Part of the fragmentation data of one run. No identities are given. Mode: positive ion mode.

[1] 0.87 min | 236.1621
236.1615 999
146.0603 138
212.9517 44
105.9609 31
165.1794 30
118.9690 30
177.1388 29
75.8929 26

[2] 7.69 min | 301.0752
301.0752 999
116.0712 151
70.0658 99
243.1167 62
125.0350 59
107.0550 55
107.0038 45
71.0948 43

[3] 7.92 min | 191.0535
163.0585 999
191.0538 544
162.0549 126
167.0168 125
167.9774 41
139.9826 39
146.0895 36
135.1170 35
145.1023 30

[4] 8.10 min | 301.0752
301.0751 999
116.0714 156
70.0660 140
195.0926 92
236.9525 91
254.9625 80
102.0922 60
226.8909 50
259.9645 50
283.1082 49
201.1252 47
130.0661 40
149.9908 37
151.1857 33

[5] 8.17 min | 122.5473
79.0185 999
88.0237 355
70.0133 224
95.0496 32
80.0501 31
100.0248 31

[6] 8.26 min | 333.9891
289.0091 999
333.9885 461
307.0196 327
284.1290 97
82.0660 94
146.0608 76
294.9417 71
301.0088 64
330.0365 57
187.9831 54
169.9732 38
162.0919 37
70.0661 37
111.0757 36

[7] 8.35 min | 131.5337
88.0048 999
97.0100 579
86.0970 414
115.9643 260
125.9612 142
71.9300 98
107.9508 77
72.9378 73
116.9723 65
111.0205 47
90.9482 45
122.0196 42
89.9403 34
106.0151 33

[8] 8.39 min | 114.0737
91.0579 999
72.9378 278
73.0475 238
90.9482 180
71.0298 146
108.9586 74
114.0738 47
93.0372 41

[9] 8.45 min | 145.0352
122.0195 999
121.9664 251
97.0081 145
99.0445 130
145.0354 45
127.0391 39
71.0498 32

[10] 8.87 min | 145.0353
122.0195 999
121.9664 310
97.0081 161
99.0445 123
145.0353 45
127.0390 35
71.0498 32

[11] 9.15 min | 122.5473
79.0185 999
88.0237 288
70.0132 242

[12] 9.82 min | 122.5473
79.0184 999
70.0132 278
88.0236 254

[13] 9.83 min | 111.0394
88.0048 999
97.0100 506
87.0046 114
93.0704 31

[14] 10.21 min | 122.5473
79.0185 999
70.0133 275
88.0237 260

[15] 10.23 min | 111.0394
88.0048 999
97.0100 486
87.0046 89
83.0498 39

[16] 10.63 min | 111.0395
88.0048 999
97.0100 517
87.0046 98
93.0704 41
83.0498 37
100.0112 32

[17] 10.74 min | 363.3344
363.3346 999
90.9773 115
234.0909 65
95.0862 60
219.1197 52
187.1112 45
83.0857 43
239.2886 42
197.0775 41
93.0706 39
81.0705 39
288.1857 38
107.0861 37
120.0816 36

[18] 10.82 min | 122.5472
79.0185 999
88.0237 269
70.0133 260

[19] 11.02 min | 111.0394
88.0048 999
97.0100 546
87.0046 84
100.0115 50
83.0497 41
93.0703 36

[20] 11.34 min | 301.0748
301.0748 999
116.0708 67
109.1010 58
162.1275 50
93.0702 50
123.0424 43
95.0859 41
136.1118 37
86.0970 36
271.2177 35
251.8803 34
79.0546 31
164.9202 29
70.0656 28

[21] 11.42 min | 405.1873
364.3380 999
405.1883 719
387.1301 141
363.3349 91
387.1782 89
204.0635 50
203.0558 35

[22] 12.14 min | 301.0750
301.0753 999
175.0344 66
255.0287 56
86.0967 50
136.1120 50
271.2171 44
70.0660 40
273.2318 39
174.0529 39
254.1909 38
236.9509 38
105.0703 35
255.1135 35
229.8846 35

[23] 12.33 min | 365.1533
347.1393 999
210.0916 516
323.1389 422
182.0964 341
196.0758 155
211.0871 136
253.1334 130
277.1345 115
236.1085 105
238.0865 104
305.1307 104
260.1082 100
236.0708 95
278.1179 93

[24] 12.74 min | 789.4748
184.0735 999
789.4741 926
185.0774 342
86.0970 308
186.0782 201
125.0003 159
237.1101 85
745.4774 78
87.1005 59
457.2754 54
333.8881 46
416.2584 42
760.9703 40
363.7532 40

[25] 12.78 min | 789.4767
789.4742 999
184.0734 986
185.0772 313
86.0970 207
186.0785 166
125.0004 154
237.1106 148
745.4875 85
771.4617 77
87.1006 48
697.3098 45
190.0730 38
89.0570 34
121.1598 34

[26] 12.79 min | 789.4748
789.4745 999
184.0734 921
86.0971 261
185.0770 259
186.0777 167
124.9999 127
237.1101 93
771.4645 78
745.4818 70
517.3148 36
87.1002 36
268.0335 35
238.9800 32
104.1073 32

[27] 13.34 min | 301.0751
175.0343 999
301.0755 924
95.0859 67
167.0454 44
181.1225 37
133.1015 34

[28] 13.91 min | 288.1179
288.1186 999
216.1335 564
234.1440 226
192.1362 51
129.8300 24
186.0514 23
249.7600 21

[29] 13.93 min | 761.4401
761.4474 999
699.4437 876
729.4556 284
184.0736 158
237.1093 127
655.4532 115
585.4131 104
743.4335 43
717.4499 36
729.3411 35
185.0775 34
383.2523 33
157.8754 28
86.0972 27

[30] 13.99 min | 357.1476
357.1477 999
209.0791 166
123.0414 144
137.0572 96
197.0782 76
283.1146 39
339.7944 33
280.2030 29
91.1152 26

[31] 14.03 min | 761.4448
761.4557 999
699.4447 768
184.0737 232
729.4567 190
237.1096 104
743.4380 85
585.4053 84
655.4479 78
629.4006 60
427.8331 49
448.0716 47
85.8919 44
89.0604 34
92.0939 33

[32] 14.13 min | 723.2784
723.2782 999
208.1121 49
237.1402 34
375.2444 32

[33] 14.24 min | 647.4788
279.0932 999
647.4858 548
219.0571 202
335.2192 124
391.2457 44

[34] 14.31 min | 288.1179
288.1182 999
216.1335 559
234.1439 238
192.1364 98

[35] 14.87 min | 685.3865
653.3652 999
667.3832 663
182.0805 662
635.3522 580
503.2613 555
544.2596 482
485.2516 420
453.2262 253
471.2311 217
395.1788 184
409.2382 179
98.0606 161
417.2146 151

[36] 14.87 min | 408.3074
81.0191 999
250.1776 745
94.0268 390
236.1629 164
266.1740 163
178.1208 160
221.1757 154
164.1050 131
206.1530 126
108.0427 124
192.1360 114
136.0740 114
150.0892 104
97.0655 86

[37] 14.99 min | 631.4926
474.3130 999
586.4380 728
530.3759 622
631.4894 603
418.2507 426
306.1251 362
362.1880 296
250.0626 223
170.0370 39
95.0860 34
226.1001 32
282.1614 31

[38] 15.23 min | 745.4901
713.4596 999
237.1100 104
585.4128 87
629.4019 52
669.4650 37

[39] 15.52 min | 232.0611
232.0610 999
208.9569 193
203.9378 152
144.9937 140
226.9544 89
186.0921 76
185.9291 48
105.9632 44
86.0972 42
173.0211 40
188.8073 37
186.9350 35
127.9722 31

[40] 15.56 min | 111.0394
88.0048 999
97.0100 419
100.0115 141
87.0045 33

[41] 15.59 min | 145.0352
122.0194 999
121.9663 164
97.0080 158
99.0444 73
145.0353 52

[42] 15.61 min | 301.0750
301.0749 999
116.0708 109
86.0970 52
70.0658 47
125.0959 40
236.9206 39
236.9511 36
105.0704 34
93.0702 31
255.0162 31
164.9203 31

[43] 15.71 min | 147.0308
124.0151 999
142.0255 278
123.9646 122
97.0081 103
147.0309 76
122.0195 68

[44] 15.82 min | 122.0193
79.0185 999
88.0237 312
70.0133 247
122.0194 78

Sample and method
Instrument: Q Exactive
Run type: blank
Study: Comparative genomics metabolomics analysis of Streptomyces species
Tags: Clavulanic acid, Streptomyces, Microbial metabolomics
